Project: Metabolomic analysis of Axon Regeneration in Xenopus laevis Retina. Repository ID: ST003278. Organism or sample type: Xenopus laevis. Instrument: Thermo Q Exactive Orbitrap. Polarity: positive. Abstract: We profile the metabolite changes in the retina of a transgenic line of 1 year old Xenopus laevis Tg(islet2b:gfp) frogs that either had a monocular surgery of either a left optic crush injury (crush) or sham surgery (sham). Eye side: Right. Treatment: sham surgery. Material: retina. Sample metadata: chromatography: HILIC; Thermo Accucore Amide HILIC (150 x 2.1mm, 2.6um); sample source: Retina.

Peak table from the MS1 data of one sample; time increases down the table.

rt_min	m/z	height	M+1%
1.25	132.0030	1.6e5	-
1.25	399.3071	1.5e5	-
1.25	348.3251	1.5e5	-
1.25	155.1442	1.4e5	-
1.25	127.1229	1.3e5	-
1.25	401.2862	1.3e5	-
1.25	320.2940	1.3e5	-
1.25	365.1562	1.3e5	-
1.25	90.9771	1.3e5	-
1.25	338.2601	1.3e5	-
1.25	414.2141	1.3e5	-
1.25	242.2837	1.3e5	-
1.25	457.3022	1.3e5	-
1.25	527.3099	1.3e5	-
1.25	280.1902	1.2e5	-
1.25	155.1176	1.2e5	-
1.25	659.5815	1.2e5	-
1.25	138.1219	1.2e5	-
1.25	321.1302	1.2e5	-
1.25	477.3422	1.1e5	-
1.25	721.5044	1.1e5	-
1.25	202.1798	1.1e5	-
1.25	409.1823	1.1e5	-
1.25	129.1022	1.1e5	-
1.25	571.2991	1.0e5	-
1.25	387.0862	9.9e4	-
1.25	385.2913	9.9e4	-
1.25	130.1589	9.7e4	-
1.25	328.2322	9.5e4	-
1.25	310.0251	9.1e4	-
1.25	405.2599	8.7e4	-
1.25	481.2605	8.7e4	-
1.25	655.3994	8.4e4	-
1.25	641.3643	8.3e4	-
1.25	374.3406	8.3e4	-
1.25	277.1041	8.0e4	-
1.25	625.3903	7.8e4	-
1.25	91.0545	7.6e4	-
1.25	439.2210	7.6e4	-
1.25	195.1488	7.4e4	-
1.25	141.1020	7.3e4	-
1.25	186.1849	6.9e4	-
1.30	79.9902	5.9e5	-
1.30	87.0920	5.6e5	-
1.30	443.3330	3.1e5	-
1.30	487.3590	2.8e5	-
1.30	493.3121	2.4e5	-
1.30	459.3278	2.3e5	28
1.30	415.3016	2.2e5	-
1.30	537.3383	2.0e5	21
1.30	473.3434	2.0e5	-
1.30	429.3174	1.9e5	-
1.30	527.2731	1.8e5	-
1.30	87.1002	1.7e5	-
1.30	531.3851	1.5e5	-
1.30	581.3641	1.3e5	31
1.30	631.2990	1.3e5	-
1.30	503.3538	1.3e5	-
1.30	587.2728	1.3e5	-
1.30	553.3119	1.2e5	-
1.30	447.2450	1.2e5	-
1.30	437.2343	1.1e5	-
1.30	615.3252	1.1e5	-
1.30	591.9357	9.5e4	-
1.30	560.8938	9.3e4	78
1.30	699.4253	8.3e4	-
1.30	453.2083	8.2e4	-
1.30	399.2438	7.5e4	-
1.34	327.0722	3.6e5	20
1.34	340.1103	1.9e5	-
1.34	450.3504	7.2e4	-
1.41	164.0395	3.5e5	-
1.41	283.1254	1.0e5	-
1.41	496.4191	9.8e4	-
1.41	450.2027	7.9e4	-
1.41	333.2050	7.1e4	-
1.43	231.1266	8.5e5	-
1.43	394.3515	7.4e5	28
1.43	482.4035	6.9e5	26
1.43	410.3463	6.7e5	24
1.43	447.3566	6.4e5	32
1.43	208.1174	6.4e5	-
1.43	526.4298	6.3e5	21
1.43	680.4782	6.2e5	58
1.43	424.3618	5.9e5	-
1.43	300.2004	5.8e5	-
1.43	453.1659	5.8e5	30
1.43	454.3723	5.6e5	22
1.43	380.3357	5.3e5	-
1.43	468.3881	5.2e5	26
1.43	440.3568	4.9e5	20
1.43	498.3984	4.8e5	16
1.43	366.3202	4.7e5	20
1.43	540.4241	4.7e5	30
1.43	350.3253	4.5e5	-
1.43	488.3564	4.4e5	33
1.43	444.3070	4.3e5	45
1.43	532.3825	4.2e5	-
1.43	321.2413	4.2e5	19
1.43	396.3307	4.1e5	-
1.43	206.0783	4.1e5	-
1.43	231.1121	3.9e5	-
1.43	299.1996	3.9e5	-
1.43	221.0736	3.9e5	-
1.43	576.4085	3.7e5	31
1.43	512.4141	3.7e5	22
1.43	352.3046	3.5e5	-
1.43	570.4558	3.5e5	31
1.43	708.5093	3.5e5	49
1.43	295.1002	3.4e5	-
1.43	514.3148	3.3e5	34
1.43	79.9902	3.3e5	-
1.43	433.2836	3.3e5	25
1.43	228.2679	3.2e5	-
1.43	478.2914	3.2e5	-
1.43	867.5230	3.2e5	58
1.43	448.2832	3.1e5	-
1.43	484.3825	3.1e5	-
1.43	548.2984	3.0e5	37
1.43	449.3721	3.0e5	31
1.43	469.3409	2.9e5	31
1.43	245.1099	2.9e5	-
1.43	566.3437	2.9e5	43
1.43	148.0964	2.9e5	-
1.43	206.0759	2.8e5	-
1.43	252.1433	2.8e5	-
1.43	698.5334	2.7e5	-
1.43	495.3563	2.7e5	-
1.43	274.1427	2.6e5	-
1.43	467.3255	2.6e5	38
1.43	493.3404	2.5e5	-
1.43	698.4219	2.5e5	-
1.43	475.3879	2.5e5	-
1.43	400.3045	2.4e5	-
1.43	217.1040	2.4e5	-
1.43	612.3001	2.4e5	-
1.43	69.0453	2.4e5	-
1.43	614.4818	2.4e5	27
1.43	419.3254	2.4e5	-
1.43	271.2734	2.4e5	-
1.43	190.1068	2.4e5	-
1.43	556.4401	2.3e5	47
1.43	603.3209	2.2e5	43
1.43	496.3406	2.2e5	-
1.43	220.1173	2.1e5	-
1.43	322.2941	2.0e5	-
1.43	210.0867	2.0e5	-
1.43	508.3265	2.0e5	-
1.43	281.1097	2.0e5	-
1.43	434.2655	2.0e5	-
1.43	619.2816	2.0e5	48
1.43	497.3720	2.0e5	-
1.43	521.3721	1.9e5	-
1.43	283.2047	1.9e5	-
1.43	516.2939	1.9e5	-
1.43	528.4089	1.9e5	34
1.43	600.4661	1.9e5	-
1.43	678.4763	1.9e5	-
1.43	480.3516	1.8e5	-
1.43	568.4554	1.8e5	-
1.43	416.2757	1.7e5	-
1.43	258.2783	1.7e5	-
1.43	134.0728	1.7e5	-
1.43	308.0266	1.7e5	-
1.43	464.2780	1.7e5	-
1.43	576.3300	1.7e5	-
1.43	422.3826	1.6e5	-
1.43	325.1534	1.6e5	-
1.43	408.3670	1.6e5	-
1.43	277.0996	1.6e5	-
1.43	335.1314	1.6e5	-
1.43	708.4868	1.6e5	-
1.43	546.3981	1.5e5	-
1.43	240.1798	1.5e5	-
1.43	482.2884	1.5e5	-
1.43	586.4504	1.5e5	-
1.43	267.1484	1.5e5	-
1.43	297.1047	1.5e5	-
1.43	523.3210	1.4e5	-
1.43	572.4349	1.4e5	-
1.43	479.3576	1.4e5	-
1.43	713.4194	1.4e5	-
1.43	352.3198	1.4e5	-
1.43	317.2101	1.4e5	-
1.43	502.3721	1.3e5	-
1.43	209.0737	1.3e5	-
1.43	658.5079	1.3e5	-
1.43	305.1671	1.3e5	-
1.43	634.4504	1.3e5	-
1.43	165.0476	1.3e5	-
1.43	621.4380	1.3e5	-
1.43	174.1021	1.3e5	-
1.43	540.4452	1.3e5	-
1.43	523.3879	1.2e5	-
1.43	189.0476	1.2e5	-
1.43	480.2731	1.2e5	-
1.43	644.4923	1.2e5	-
1.43	580.3300	1.2e5	-
1.43	377.2609	1.2e5	-
1.43	702.5340	1.2e5	-
